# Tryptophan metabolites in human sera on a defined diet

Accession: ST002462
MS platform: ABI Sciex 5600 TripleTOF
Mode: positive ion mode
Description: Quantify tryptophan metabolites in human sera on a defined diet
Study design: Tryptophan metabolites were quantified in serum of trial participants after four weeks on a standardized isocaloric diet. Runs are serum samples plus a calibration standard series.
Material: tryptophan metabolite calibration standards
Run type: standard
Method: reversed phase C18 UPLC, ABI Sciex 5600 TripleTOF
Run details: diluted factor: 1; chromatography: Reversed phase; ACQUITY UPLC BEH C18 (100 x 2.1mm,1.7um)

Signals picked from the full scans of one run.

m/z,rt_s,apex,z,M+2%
165.109,851,1.5e2,-,-
184.908,851,1.5e2,-,-
169.105,851,1.4e2,-,-
170.112,851,1.4e2,-,-
291.195,851,1.4e2,-,-
113.143,851,1.3e2,-,-
223.121,851,1.3e2,-,-
253.138,851,1.3e2,-,-
279.225,851,1.2e2,-,-
153.144,851,1.1e2,-,-
102.963,851,9.5e1,-,-
137.075,851,9.3e1,-,-
155.095,851,9.2e1,-,-
128.081,851,8.7e1,-,-
191.091,851,8.6e1,-,-
111.054,851,8.4e1,-,-
141.105,851,7.4e1,-,-
81.076,851,7.4e1,-,-
161.030,851,6.9e1,-,-
268.136,853,1.3e2,-,-
359.341,853,1.1e2,-,-
311.186,858,2.3e2,-,-
367.346,858,2.1e2,-,-
442.360,858,1.5e2,-,-
351.349,858,1.4e2,-,-
85.001,858,1.2e2,-,-
332.159,858,1.1e2,-,-
487.427,858,9.6e1,-,-
235.122,858,6.7e1,-,-
276.088,860,2.4e2,-,-
355.151,860,2.2e2,-,-
197.102,860,1.2e2,-,-
195.143,860,1.2e2,-,-
123.093,860,1.2e2,-,-
489.427,860,1.2e2,-,-
117.079,860,1.2e2,-,-
227.227,860,1.1e2,-,-
237.176,860,1.1e2,-,-
121.040,860,1.0e2,-,-
129.079,860,9.4e1,-,-
225.213,860,9.1e1,-,-
177.075,860,8.6e1,-,-
223.091,860,7.5e1,-,-
127.973,860,7.5e1,-,-
177.183,863,2.4e2,-,-
338.384,863,2.4e2,-,-
211.131,863,2.2e2,-,-
383.344,863,2.2e2,-,-
371.150,863,2.1e2,-,-
284.332,863,2.0e2,-,-
437.403,863,2.0e2,-,-
353.201,863,1.8e2,-,-
128.971,863,1.8e2,-,-
373.320,863,1.7e2,-,-
164.161,863,1.7e2,-,-
239.183,863,1.7e2,-,-
361.283,863,1.7e2,-,-
281.282,863,1.7e2,-,-
351.298,863,1.5e2,-,-
270.314,863,1.5e2,-,-
239.264,863,1.4e2,-,-
138.992,863,1.4e2,-,-
237.213,863,1.3e2,-,-
277.248,863,1.3e2,-,-
427.300,863,1.3e2,-,-
207.124,863,1.3e2,-,-
81.059,863,1.2e2,-,-
235.232,863,1.2e2,-,-
192.159,863,1.1e2,-,-
227.159,863,1.1e2,-,-
253.134,863,1.0e2,-,-
213.171,863,1.0e2,-,-
109.093,863,1.0e2,-,-
215.116,863,1.0e2,-,-
141.009,863,9.7e1,-,-
185.113,863,9.4e1,-,-
197.145,863,9.2e1,-,-
131.130,863,6.9e1,-,-
110.070,863,6.8e1,-,-
144.079,863,6.7e1,-,-
269.281,865,2.2e2,-,-
185.173,865,5.0e1,-,-
186.137,872,6.5e1,-,-
395.276,874,1.6e2,-,-
125.998,874,8.4e1,-,-
133.115,874,4.7e1,-,-
140.108,876,5.2e1,-,-
74.102,881,3.9e1,-,-
218.132,886,1.3e2,-,-
257.170,886,1.2e2,-,-
311.187,888,1.9e2,-,-
256.294,888,1.8e2,-,-
193.145,888,1.6e2,-,-
257.279,888,1.5e2,-,-
489.422,888,1.4e2,-,-
327.120,888,1.3e2,-,-
168.092,888,1.2e2,-,-
125.975,888,1.2e2,-,-
350.299,888,1.1e2,-,-
242.313,888,9.5e1,-,-
